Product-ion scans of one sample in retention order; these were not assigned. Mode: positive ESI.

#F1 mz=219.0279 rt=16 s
104.106 99
216.989 5
219.026 100

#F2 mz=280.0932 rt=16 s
98.922 10
104.108 41
150.009 12
153.947 7
162.112 76
164.117 11
165.977 8
170.081 6
186.072 4
212.856 8
214.945 5
219.028 14
219.055 7
221.018 88
223.026 6
223.769 4
246.057 12
260.882 8
265.104 9
280.095 100

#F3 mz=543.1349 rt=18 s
102.056 1
132.081 1
136.074 1
145.054 1
161.074 1
170.080 1
202.076 1
205.065 2
219.066 1
225.097 1
246.178 1
301.783 1
307.041 1
345.054 1
346.050 1
347.152 1
365.058 1
365.109 4
366.113 2
367.123 1
379.124 1
443.147 1
445.691 1
465.495 1
540.179 1
541.177 25
541.495 1
543.134 100

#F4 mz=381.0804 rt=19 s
112.047 1
114.065 4
137.046 5
138.036 1
141.068 1
152.055 1
162.112 1
177.034 1
189.085 1
202.051 2
206.057 1
217.070 2
220.082 2
231.972 1
232.992 1
233.057 1
244.101 2
245.933 1
256.121 1
269.095 2
291.076 1
297.101 1
345.064 1
348.016 1
377.710 1
379.068 4
379.123 19
381.081 100

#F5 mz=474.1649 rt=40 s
86.091 6
127.031 7
132.009 6
132.102 13
133.028 6
137.051 11
146.057 6
150.057 25
159.028 9
212.041 6
212.067 12
220.078 7
228.069 8
230.097 6
239.998 8
247.112 7
248.110 8
258.078 9
274.082 7
276.090 23
277.098 7
292.021 6
294.100 30
354.016 6
438.136 18
456.151 100
457.153 25
474.161 26

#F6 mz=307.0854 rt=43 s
76.034 16
84.043 87
85.041 16
99.037 13
102.057 18
112.020 14
127.038 17
130.051 100
131.043 15
142.048 12
145.048 71
156.015 12
177.034 35
179.046 18
185.041 24
187.040 12
191.051 12
215.052 13
231.041 45
235.023 23
236.916 13
243.051 15
250.005 11
256.092 13
257.076 13
291.965 12
296.975 12
307.086 86

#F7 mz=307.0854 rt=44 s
76.021 9
76.037 12
84.043 56
85.027 8
96.046 9
109.054 11
116.017 12
127.031 14
130.051 100
145.050 33
155.075 9
162.026 13
174.087 8
177.032 21
179.052 18
185.041 10
191.000 9
213.037 12
226.079 11
231.042 32
232.045 12
233.064 14
235.014 18
257.073 14
270.056 27
282.028 12
299.074 17
307.087 44

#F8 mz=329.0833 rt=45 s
97.102 11
127.113 9
132.082 13
133.062 7
137.049 37
149.065 16
166.089 13
167.030 6
167.914 10
186.090 10
208.096 13
216.102 7
231.048 13
246.113 8
264.104 9
271.105 7
275.951 8
277.033 7
279.020 9
280.047 7
286.138 8
309.085 11
310.128 100
311.087 7
313.682 7
327.070 13
327.125 7
329.088 95

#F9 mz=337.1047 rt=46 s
89.042 9
97.029 7
112.048 7
160.092 9
166.177 14
169.068 7
189.011 6
192.061 5
193.086 10
198.993 11
242.982 8
288.996 6
299.006 5
302.129 7
320.071 8
320.137 16
331.215 7
335.165 4
337.101 100

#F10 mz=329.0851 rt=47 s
118.923 8
120.083 31
132.077 8
136.064 24
137.027 7
137.044 20
143.089 9
149.062 22
155.121 7
162.093 9
163.096 8
166.086 12
167.034 27
178.096 9
199.055 8
199.992 7
204.063 9
258.052 12
264.125 15
265.034 7
268.102 15
278.015 14
291.142 8
292.119 48
310.131 100
311.926 10
323.992 9
329.083 60

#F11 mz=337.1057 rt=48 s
97.029 20
112.049 16
124.034 14
144.980 5
151.979 8
157.095 7
175.063 19
176.091 13
179.049 11
182.088 9
183.014 11
208.978 13
228.141 11
241.070 12
245.883 7
272.067 23
274.134 10
275.982 11
302.115 6
337.108 100

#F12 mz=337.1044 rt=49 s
82.063 9
89.059 10
97.033 13
132.008 9
164.983 6
174.033 11
198.965 6
205.011 8
230.048 8
236.969 10
254.112 7
289.011 12
292.034 7
295.267 8
302.180 10
320.111 6
320.140 10
327.042 9
335.160 6
335.207 6
337.107 100

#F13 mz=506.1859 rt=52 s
116.011 15
127.045 23
138.054 21
140.019 16
140.070 16
145.050 20
148.077 25
166.088 19
184.080 15
194.077 21
278.102 13
280.116 32
291.052 11
308.116 32
309.134 21
326.074 16
326.127 66
327.127 21
329.073 17
345.032 14
361.956 17
378.049 12
378.988 15
410.025 12
488.181 100
489.189 22
490.197 13
506.191 45

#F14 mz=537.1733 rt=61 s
85.028 2
127.036 2
136.063 29
137.047 100
138.049 4
159.026 1
166.088 1
212.955 3
244.942 2
250.933 2
268.055 2
268.106 23
269.051 1
269.087 17
270.014 1
270.090 3
270.988 1
324.979 2
325.114 1
396.997 2
400.705 1
419.982 1
439.060 1
460.969 2
483.982 1
486.666 2
494.129 2
517.074 2

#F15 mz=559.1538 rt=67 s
97.044 6
137.047 12
159.026 65
214.963 5
224.038 15
226.031 6
229.023 10
229.054 4
235.018 5
243.007 4
250.089 7
290.061 11
291.069 100
292.071 10
302.012 7
311.030 4
329.042 13
336.990 4
339.111 4
356.089 10
407.501 8
415.968 4
422.101 9
426.091 5
466.499 4
470.038 5
491.010 4
539.122 4

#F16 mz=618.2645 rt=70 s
92.043 21
137.048 19
156.988 20
207.978 18
212.919 26
233.107 23
243.937 26
245.936 51
248.982 25
266.926 18
276.141 100
277.149 46
279.101 19
289.941 31
292.924 32
294.186 30
308.918 21
329.961 24
350.980 23
391.980 18
456.220 20
511.521 24
539.992 63
571.029 23
600.163 20
600.251 71
601.259 70
618.257 75

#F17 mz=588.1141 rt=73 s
119.036 13
136.001 12
136.061 100
137.069 12
161.015 14
170.055 14
216.026 11
221.061 9
223.135 10
233.083 11
251.099 10
290.023 10
314.865 9
325.115 19
348.051 21
355.211 15
364.026 10
369.179 12
427.994 13
428.036 42
465.533 15
487.987 12
505.574 14
515.983 12
524.058 25
527.172 9
542.060 13
588.111 50

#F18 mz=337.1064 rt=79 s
87.033 13
120.081 12
136.067 6
170.910 7
193.031 5
206.995 10
235.053 15
244.990 9
246.006 5
262.964 7
289.002 8
291.054 12
317.131 7
318.055 9
320.006 8
327.026 11
335.184 7
335.217 8
337.104 100

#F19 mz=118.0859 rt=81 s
116.963 7
117.062 8
118.086 100

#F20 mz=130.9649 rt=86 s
84.046 11
84.960 100
102.970 10
112.003 9

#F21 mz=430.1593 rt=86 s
102.019 6
104.068 8
125.058 12
127.038 24
136.064 71
137.045 100
145.049 7
168.963 11
180.003 10
181.982 5
182.084 8
184.026 8
227.962 5
255.103 5
263.006 9
268.105 8
282.963 10
296.839 13
341.005 4
382.025 7
390.906 12
405.937 10
430.154 35

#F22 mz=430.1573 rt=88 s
85.023 8
97.030 5
109.056 8
136.062 69
137.047 100
138.118 4
212.960 6
232.972 7
237.020 7
241.072 7
261.320 5
268.114 5
270.082 9
304.996 8
320.928 9
329.051 10
344.042 5
350.372 5
365.102 6
376.817 6
406.247 5
427.976 4
430.155 87

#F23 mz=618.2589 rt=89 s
115.041 17
125.991 15
166.976 14
212.138 13
226.866 13
226.950 16
230.135 17
246.922 25
250.128 13
258.130 32
272.934 14
276.147 100
277.146 35
287.949 12
288.933 24
289.940 21
290.931 22
331.952 22
351.955 15
374.950 13
392.196 14
393.972 18
422.507 13
532.467 13
540.029 15
558.024 18
600.250 44
618.264 41

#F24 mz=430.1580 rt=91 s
85.029 6
119.035 9
124.005 8
136.063 100
137.046 46
137.069 11
138.043 9
140.065 6
145.050 7
195.063 9
217.043 6
266.073 10
279.862 6
308.047 7
334.963 6
335.950 7
348.077 7
360.902 6
382.000 7
427.246 9
428.022 5
430.155 86

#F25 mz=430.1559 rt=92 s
85.028 11
116.073 6
119.037 23
127.040 8
136.061 100
137.048 76
138.049 8
156.070 10
176.884 8
188.205 13
202.958 9
233.063 10
250.090 5
282.093 5
306.996 7
311.189 8
320.904 10
347.098 7
351.010 8
356.222 7
357.033 5
386.744 6
393.174 8
426.253 5
428.033 10
430.161 81

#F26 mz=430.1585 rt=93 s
85.030 10
120.042 5
136.039 5
136.062 81
136.986 7
137.009 9
137.045 100
137.123 5
138.047 14
146.083 6
179.976 10
183.062 8
183.080 6
232.082 9
265.080 5
268.095 5
268.114 6
270.111 8
272.992 6
277.808 7
308.046 6
315.058 6
387.035 6
409.818 6
414.042 6
420.491 6
428.071 9
430.157 71

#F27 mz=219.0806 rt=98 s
86.094 8
105.031 5
112.040 4
116.031 6
116.055 13
121.045 3
125.989 4
142.075 6
148.063 7
172.132 4
184.093 11
192.990 4
202.046 15
202.105 8
203.105 6
219.079 100

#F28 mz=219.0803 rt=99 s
96.046 9
116.039 11
116.055 42
130.994 12
152.949 10
156.038 12
176.118 8
185.055 9
191.018 8
202.054 30
207.020 11
219.079 100

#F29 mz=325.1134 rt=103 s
84.042 5
85.026 10
120.076 4
130.995 5
132.082 6
143.057 5
144.016 6
147.050 5
159.080 4
161.071 15
162.095 8
166.085 10
184.079 5
186.087 5
190.090 4
202.092 4
204.099 5
221.192 5
233.002 6
244.093 7
246.105 4
263.052 7
264.091 4
264.126 27
292.119 12
310.092 7
310.131 100
323.016 5

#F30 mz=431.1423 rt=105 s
86.094 8
127.034 6
128.002 9
137.047 100
138.051 9
139.047 8
152.058 7
199.041 9
204.083 6
205.039 8
233.024 15
240.053 10
289.093 9
298.043 6
299.057 9
314.126 8
320.939 12
328.921 4
360.963 12
385.218 6
393.421 10
416.066 7

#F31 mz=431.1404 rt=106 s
136.060 10
137.045 100
154.088 5
213.013 8
232.942 6
258.078 9
268.103 7
271.074 6
315.013 6
381.988 9
386.986 5
389.087 5
399.122 7
415.130 4
426.943 5

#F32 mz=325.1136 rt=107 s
120.080 23
130.049 9
152.004 14
156.078 9
161.064 8
162.022 14
164.072 9
169.067 11
177.978 7
178.089 9
200.102 9
202.098 11
217.075 16
233.032 12
249.008 12
253.056 7
264.123 33
269.083 7
272.132 11
279.081 13
290.000 10
292.126 45
293.054 10
306.057 7
310.086 11
310.133 100
319.816 11
323.067 9

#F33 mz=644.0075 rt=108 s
80.051 69
85.022 62
169.050 86
183.006 48
293.984 67
305.081 64
310.975 26
331.214 50
356.940 100
379.023 69
410.878 52
414.702 48
429.018 52
441.949 50
459.155 33
479.855 29
486.489 43
496.104 48
501.445 76
503.580 31
515.932 52
517.140 33
517.210 40
527.549 74
551.976 43
613.539 40
622.759 31

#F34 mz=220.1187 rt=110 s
87.042 8
90.057 12
106.042 9
116.054 9
131.011 18
142.038 16
149.013 8
152.916 6
165.007 12
173.130 7
174.052 15
174.110 10
184.101 17
188.033 13
191.010 5
202.111 9
205.024 15
211.020 13
212.958 7
215.024 7
218.138 12
220.120 100

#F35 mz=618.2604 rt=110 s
98.033 5
126.057 5
132.104 12
145.050 11
161.068 9
168.091 11
198.118 5
212.132 6
230.138 41
245.939 14
246.917 10
258.135 39
274.078 5
276.144 100
277.149 11
351.957 6
379.982 5
438.199 32
475.292 6
475.997 10
539.945 10
539.996 8
558.024 8
599.981 7
600.156 5
600.247 56
601.257 20
618.262 32

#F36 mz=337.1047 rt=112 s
133.112 10
159.030 10
178.126 11
188.976 8
189.006 10
221.108 6
234.048 8
243.132 8
261.007 6
273.984 7
280.048 6
288.010 11
290.915 9
312.912 8
314.980 6
335.128 7
337.105 100

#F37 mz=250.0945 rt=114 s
136.060 100
136.089 7
137.061 12
154.980 5
158.998 4
177.102 5
200.023 5
203.115 5
232.085 5
250.095 92

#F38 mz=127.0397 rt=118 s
84.959 14
102.971 3
115.027 3
127.039 100

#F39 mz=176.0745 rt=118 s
76.010 8
84.963 8
91.053 6
116.992 8
131.003 5
131.070 6
132.038 8
149.014 10
159.049 14
160.047 8
176.073 100

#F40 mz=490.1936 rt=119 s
99.042 4
120.081 7
121.084 4
127.042 5
132.084 8
145.058 6
162.089 3
166.085 5
167.091 4
178.087 7
244.105 12
246.114 8
264.097 7
264.124 23
292.118 23
296.318 3
304.121 3
305.339 4
310.127 60
311.134 9
325.907 3
343.016 3
413.903 4
470.131 4
472.180 100
473.175 17
486.899 3
490.194 15

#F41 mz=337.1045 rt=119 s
112.991 10
154.037 7
163.023 4
221.087 10
244.953 6
256.071 7
281.068 13
291.011 7
319.022 6
324.857 7
337.103 100

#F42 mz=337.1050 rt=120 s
131.072 6
148.004 8
151.978 8
152.054 8
154.914 7
155.084 8
212.952 5
239.033 6
256.045 5
262.059 11
263.004 13
275.898 7
291.879 6
292.029 6
299.935 6
307.996 7
318.012 10
337.103 100

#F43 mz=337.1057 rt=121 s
103.039 4
113.053 10
132.066 10
152.056 12
154.946 5
156.882 4
164.982 7
167.019 5
221.035 11
244.193 9
247.050 5
253.086 7
258.992 6
261.014 6
262.935 5
271.046 8
310.944 6
314.986 8
317.026 7
323.054 7
337.104 100

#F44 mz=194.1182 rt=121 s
100.996 10
119.036 11
121.033 15
131.001 13
133.083 9
135.025 6
136.049 8
145.043 7
148.994 12
150.055 8
164.989 12
177.023 5
182.036 13
183.019 11
194.117 100

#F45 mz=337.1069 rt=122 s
112.050 9
132.011 9
136.046 10
140.070 6
173.083 7
177.008 16
239.000 9
261.006 9
262.999 9
274.102 11
284.123 11
291.014 8
294.058 11
318.984 7
319.096 7
337.102 100

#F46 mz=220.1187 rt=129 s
90.054 13
92.984 4
98.022 3
102.046 5
112.031 5
118.061 4
119.000 4
142.093 5
146.026 3
147.018 6
150.050 4
159.064 5
160.101 4
162.972 5
183.019 4
193.007 4
197.101 4
202.105 11
204.033 3
218.088 4
220.120 100

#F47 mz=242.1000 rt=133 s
81.068 5
154.938 7
180.068 6
224.084 8
242.102 100

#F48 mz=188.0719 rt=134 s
101.947 6
103.976 9
118.063 17
132.080 13
142.978 7
143.071 12
144.045 5
144.089 8
146.059 28
159.968 18
170.028 5
188.070 100

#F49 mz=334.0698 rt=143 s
97.028 13
98.030 8
110.074 6
112.047 100
113.000 11
113.053 5
114.053 10
127.039 8
136.063 53
137.062 19
149.056 20
152.056 10
158.116 6
190.932 4
191.987 8
201.008 8
238.946 6
252.991 10
278.067 10
288.118 5
290.132 10
292.086 5
315.132 7
320.286 7
330.057 12
332.174 5
332.232 8

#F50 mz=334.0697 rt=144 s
84.045 4
84.958 4
97.027 7
112.050 100
112.998 5
136.061 74
149.061 19
158.141 4
158.997 4
191.015 6
199.989 5
202.067 3
202.129 4
203.030 4
207.013 4
211.076 5
226.085 3
227.040 3
231.102 4
232.081 8
234.083 4
235.021 3
240.096 7
262.961 5
319.087 4
321.007 3
330.057 4
331.055 4

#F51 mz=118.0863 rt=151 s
117.057 5
118.067 60
118.087 100

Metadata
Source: Mus musculus
Mass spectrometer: Bruker impact HD (Q-TOF)
Sample: material: fetal liver; time: embryonic day 17.5
Project: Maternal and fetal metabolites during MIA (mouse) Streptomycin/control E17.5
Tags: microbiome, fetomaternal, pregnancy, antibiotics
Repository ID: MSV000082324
